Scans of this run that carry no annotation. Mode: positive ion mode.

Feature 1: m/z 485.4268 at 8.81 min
59.063 (207)
71.059 (10)
88.110 (40)
102.133 (12)
207.100 (18)
301.135 (64)
301.149 (21)
425.281 (25)
485.425 (999)

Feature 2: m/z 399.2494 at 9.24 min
59.064 (58)
175.014 (55)
199.076 (40)
256.964 (91)
299.162 (128)
317.112 (105)
338.887 (52)
338.971 (255)
381.315 (200)
399.247 (999)

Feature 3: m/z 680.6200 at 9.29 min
439.203 (37)
495.267 (155)
551.327 (205)
607.390 (296)
663.454 (999)
680.622 (190)

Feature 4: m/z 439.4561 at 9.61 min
88.114 (899)
261.042 (337)
301.143 (310)
352.360 (186)
357.144 (488)
379.270 (232)
398.287 (178)
398.301 (505)
422.370 (163)
439.459 (999)

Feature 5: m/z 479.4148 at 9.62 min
88.113 (999)
89.116 (228)

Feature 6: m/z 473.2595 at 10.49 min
59.063 (88)
88.112 (30)
301.143 (44)
357.145 (31)
378.916 (12)
413.267 (512)
414.267 (60)
415.270 (25)
456.336 (21)
473.265 (999)

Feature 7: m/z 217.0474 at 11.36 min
54.988 (46)
97.992 (56)
98.976 (887)
115.963 (45)
116.145 (44)
132.988 (40)
157.025 (90)
158.012 (999)
175.985 (97)
217.049 (276)

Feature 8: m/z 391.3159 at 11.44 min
71.087 (29)
113.132 (26)
149.023 (999)
167.034 (136)
261.148 (25)
279.159 (88)

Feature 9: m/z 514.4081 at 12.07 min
88.113 (170)
219.172 (136)
236.130 (25)
301.141 (28)
371.165 (140)
413.265 (999)
429.115 (45)
497.233 (24)
497.260 (72)
514.413 (306)

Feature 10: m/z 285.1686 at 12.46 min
142.086 (21)
155.031 (192)
165.004 (26)
173.045 (28)
181.014 (98)
201.122 (22)
226.996 (416)
229.104 (109)
267.197 (27)
285.167 (999)

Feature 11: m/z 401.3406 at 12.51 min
88.112 (146)
219.075 (85)
227.002 (67)
269.116 (80)
270.958 (66)
340.967 (61)
341.092 (229)
343.130 (117)
383.336 (68)
401.342 (999)

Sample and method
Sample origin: Mus musculus
Material: dorsal root ganglia
Time: 16 weeks of age
Treatment: control diet
Strain: C57BL/6
Project: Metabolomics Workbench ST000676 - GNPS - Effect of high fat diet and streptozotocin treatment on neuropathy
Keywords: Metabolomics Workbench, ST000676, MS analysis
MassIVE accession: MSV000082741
